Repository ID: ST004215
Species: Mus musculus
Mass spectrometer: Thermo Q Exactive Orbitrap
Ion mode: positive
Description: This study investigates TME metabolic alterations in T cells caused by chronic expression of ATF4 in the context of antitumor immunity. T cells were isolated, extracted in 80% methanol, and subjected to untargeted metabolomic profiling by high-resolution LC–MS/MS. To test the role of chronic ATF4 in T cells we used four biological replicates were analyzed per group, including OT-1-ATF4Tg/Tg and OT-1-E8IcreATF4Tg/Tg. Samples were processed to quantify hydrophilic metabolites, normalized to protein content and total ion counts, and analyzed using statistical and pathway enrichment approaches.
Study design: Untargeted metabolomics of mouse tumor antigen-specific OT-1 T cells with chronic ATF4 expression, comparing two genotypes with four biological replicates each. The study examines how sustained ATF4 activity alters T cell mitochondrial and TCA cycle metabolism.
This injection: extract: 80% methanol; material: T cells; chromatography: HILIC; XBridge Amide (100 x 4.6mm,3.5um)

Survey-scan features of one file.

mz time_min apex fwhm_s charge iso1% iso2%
404.206 3.19 7.8e7 7 1 25 4
387.180 3.19 1.3e7 7 1 23 3
425.136 3.19 8.9e6 8 1 25 6
790.378 3.19 2.9e6 7 1 47 -
811.307 3.19 2.0e6 7 1 45 -
387.193 3.19 1.8e6 7 1 22 25
445.233 3.19 1.3e6 15 1 28 -
409.162 3.19 1.1e6 8 1 19 -
405.221 3.19 9.4e5 7 - - -
309.228 3.22 1.8e7 7 1 17 1
292.202 3.22 8.7e6 7 1 17 -
330.158 3.22 3.7e6 7 1 18 5
350.255 3.22 1.2e6 8 1 19 -
314.184 3.22 1.0e6 8 1 15 -
667.453 3.22 1.0e6 7 1 45 -
391.270 3.25 9.4e6 7 1 20 -
374.243 3.25 1.7e6 7 1 23 -
412.199 3.25 1.1e6 7 1 23 -
228.196 3.25 1.1e6 8 1 15 -
337.223 3.25 1.0e6 7 - - -
384.772 3.25 9.5e5 8 2 56 -
420.201 3.33 5.1e6 7 1 24 3
403.175 3.33 8.9e5 8 - - -
441.131 3.33 7.8e5 8 1 26 -
83.060 3.36 8.3e6 15 - - -
316.211 3.39 2.7e6 10 1 17 -
419.170 3.42 2.1e6 17 1 25 -
233.149 3.44 1.2e6 8 - - -
271.105 3.44 7.1e5 7 - - -
466.175 3.47 7.1e6 7 1 22 -
485.358 3.47 2.6e6 12 1 26 5
436.196 3.50 2.6e6 15 1 23 4
700.570 3.50 2.1e6 8 1 45 11
122.081 3.50 1.1e6 38 - - -
83.060 3.56 8.5e6 27 - - -
81.045 3.56 3.9e6 15 - - -
243.183 3.58 1.3e6 12 2 28 -
521.335 3.58 7.8e5 14 1 35 34
834.599 3.64 1.7e6 8 1 54 -
794.603 3.64 1.4e6 8 1 52 -
832.584 3.64 1.0e6 7 1 58 -
782.567 3.67 6.3e6 8 1 51 -
810.599 3.67 5.8e6 7 1 49 27
808.583 3.67 4.7e6 7 1 53 -
768.588 3.67 2.3e6 7 1 56 -
370.404 3.67 2.3e6 10 1 26 -
806.568 3.67 2.0e6 7 1 52 -
836.613 3.67 1.9e6 7 1 54 -
796.618 3.67 1.1e6 8 1 45 17
784.583 3.70 5.3e6 8 1 53 -
770.602 3.70 1.0e6 8 1 51 -
780.551 3.70 9.6e5 8 1 51 -
342.373 3.70 7.7e5 8 1 25 -
786.599 3.72 2.7e7 8 1 49 -
758.567 3.72 2.4e7 7 1 46 -
744.589 3.72 2.9e6 7 1 40 -
772.619 3.72 2.3e6 10 1 53 -
724.527 3.72 1.6e6 8 1 45 20
772.582 3.72 1.4e6 8 1 45 -
814.630 3.72 1.3e6 10 1 53 -
756.552 3.72 1.2e6 7 1 47 -
87.399 3.72 1.1e6 7 - - -
84.285 3.72 9.6e5 7 - - -
750.541 3.72 9.2e5 8 1 48 -
760.583 3.75 5.9e7 10 1 46 12
732.553 3.75 3.3e7 8 1 46 -
746.604 3.75 1.2e7 10 1 46 12
718.573 3.75 4.6e6 8 1 47 -
314.342 3.75 3.3e6 8 1 23 -
730.537 3.75 3.0e6 8 1 47 -
84.508 3.75 2.4e6 8 - - -
746.568 3.75 2.3e6 10 1 42 17
81.394 3.75 1.4e6 8 - - -
84.507 3.75 1.3e6 10 - - -
84.620 3.75 1.1e6 10 - - -
774.597 3.75 1.1e6 10 1 61 17
416.228 3.75 1.0e6 8 1 19 -
706.537 3.78 1.3e7 8 1 43 9
734.567 3.78 1.3e7 7 1 42 12
704.522 3.78 5.3e6 8 1 41 -
720.588 3.78 2.4e6 8 1 37 13
692.557 3.78 2.0e6 8 1 41 -
774.634 3.78 1.8e6 10 1 43 12
768.551 3.78 1.3e6 7 1 48 18
752.556 3.78 9.7e5 8 1 50 19
720.551 3.78 7.9e5 8 1 35 -
678.505 3.81 3.8e6 10 1 38 11
718.537 3.81 1.8e6 7 1 47 -
702.542 3.81 1.3e6 7 1 38 -
744.553 3.81 1.2e6 8 1 39 -
286.310 3.81 1.0e6 7 1 22 -
284.331 3.83 1.8e7 7 1 19 2
340.394 3.83 7.0e6 5 1 23 -
496.340 3.83 4.8e6 7 1 27 -
703.573 3.83 3.8e6 15 1 42 12
298.347 3.83 3.0e6 7 1 20 -
256.300 3.83 2.9e6 7 1 18 -
312.362 3.83 2.9e6 7 1 24 -
524.372 3.83 2.0e6 7 1 30 -
522.356 3.83 1.9e6 7 1 28 -
230.248 3.83 1.6e6 5 - - -
270.316 3.83 1.5e6 7 - - -
251.128 3.83 1.3e6 12 1 13 -
343.295 3.83 1.2e6 5 - - -
354.409 3.83 9.0e5 5 1 23 -
432.280 3.83 8.9e5 8 - - -
326.378 3.83 8.5e5 5 - - -
400.378 3.83 8.1e5 7 1 26 -
585.375 3.83 7.6e5 8 1 34 -
476.307 3.83 7.5e5 8 - - -
482.361 3.83 7.4e5 7 - - -
244.191 3.86 9.2e5 7 - - -
388.254 3.86 8.5e5 10 - - -
530.288 3.86 8.2e5 7 1 31 -
132.102 3.89 7.2e7 15 - - -
166.086 3.94 7.8e6 53 - - -
81.045 3.94 3.2e6 18 - - -
173.128 3.94 2.3e6 45 1 8 -
95.060 3.94 9.2e5 21 1 10 -
159.113 3.94 7.9e5 50 - - -
84.081 3.94 7.3e5 131 - - -
132.102 3.97 8.6e7 8 - - -
150.058 3.97 2.2e6 76 - - -
147.113 3.97 1.7e6 45 1 9 -
393.286 4.00 2.4e6 15 1 23 -
133.105 4.08 4.9e6 15 - - -
83.060 4.11 8.8e6 15 - - -
64.016 4.11 1.1e6 27 - - -
146.165 4.14 1.2e6 48 - - -
123.055 4.16 1.4e6 13 - - -
83.060 4.19 8.4e6 12 - - -
72.081 4.22 1.3e6 42 - - -
122.081 4.22 1.0e6 20 - - -
86.096 4.25 3.2e6 80 - - -
105.042 4.33 7.9e5 57 - - -
124.087 4.36 8.2e5 50 - - -
166.086 4.39 7.6e6 60 - - -
150.058 4.39 2.1e6 15 - - -
147.113 4.39 1.8e6 30 - - -
123.055 4.39 1.8e6 25 - - -
95.060 4.39 1.0e6 7 - - -
136.940 4.42 1.0e6 22 - - -
116.071 4.42 8.6e5 156 - - -
81.045 4.44 3.6e6 8 - - -
79.990 4.47 2.1e6 70 - - -
122.081 4.47 1.3e6 19 - - -
81.045 4.58 3.6e6 8 - - -
95.060 4.67 1.2e6 20 - - -
81.045 4.75 4.1e6 8 - - -
122.081 4.78 1.3e6 30 - - -
150.058 4.81 1.9e6 12 - - -
81.045 4.84 4.2e6 30 - - -
95.060 4.84 1.2e6 14 - - -
83.060 4.86 8.9e6 30 1 4 -
393.173 4.98 7.5e6 47 1 20 2
86.096 5.03 2.6e6 15 - - -
205.155 5.18 1.2e6 71 1 9 -
136.062 5.20 8.2e5 64 - - -
166.086 5.23 7.5e6 19 - - -
150.058 5.23 2.0e6 17 - - -
122.081 5.23 1.3e6 12 - - -
83.060 5.26 8.4e6 19 - - -
86.096 5.26 2.5e6 17 - - -
95.060 5.26 1.1e6 27 - - -
81.045 5.34 4.0e6 29 - - -
136.940 5.37 1.5e6 49 - - -
64.016 5.37 9.6e5 19 - - -
122.081 5.40 1.2e6 7 - - -
147.113 5.43 1.5e6 12 - - -
133.105 5.51 4.2e6 14 - - -
95.060 5.54 1.2e6 17 - - -
150.058 5.57 2.1e6 41 - - -
79.990 5.63 2.4e6 46 - - -
136.940 5.63 1.8e6 29 1 2 11
208.154 5.63 1.7e6 39 1 9 -
120.966 5.63 1.2e6 106 - - -
105.042 5.63 9.7e5 57 - - -
83.060 5.68 7.5e6 49 - - -
122.081 5.68 1.4e6 31 1 5 -
146.165 5.71 1.8e6 19 - - -
130.159 5.71 8.7e5 10 1 9 -
86.096 5.77 2.6e6 7 - - -
81.045 5.82 3.3e6 10 - - -
64.016 5.85 1.1e6 8 - - -
441.332 5.85 7.9e5 7 1 21 -
81.045 5.94 3.5e6 22 - - -
125.071 5.96 7.2e5 71 1 7 -
79.990 5.99 2.2e6 17 1 2 -
105.042 5.99 1.3e6 42 - - -
64.016 5.99 1.2e6 17 - - -
95.060 6.02 1.0e6 234 - - -
146.165 6.05 3.0e6 20 1 6 -
119.090 6.05 8.8e5 19 - - -
190.144 6.08 9.2e5 24 1 9 -
86.096 6.10 2.9e6 7 - - -
118.086 6.13 1.8e7 140 - - -
90.055 6.13 1.7e6 7 - - -
72.081 6.13 1.3e6 73 - - -
81.045 6.16 3.3e6 20 - - -
147.113 6.19 1.9e6 64 - - -
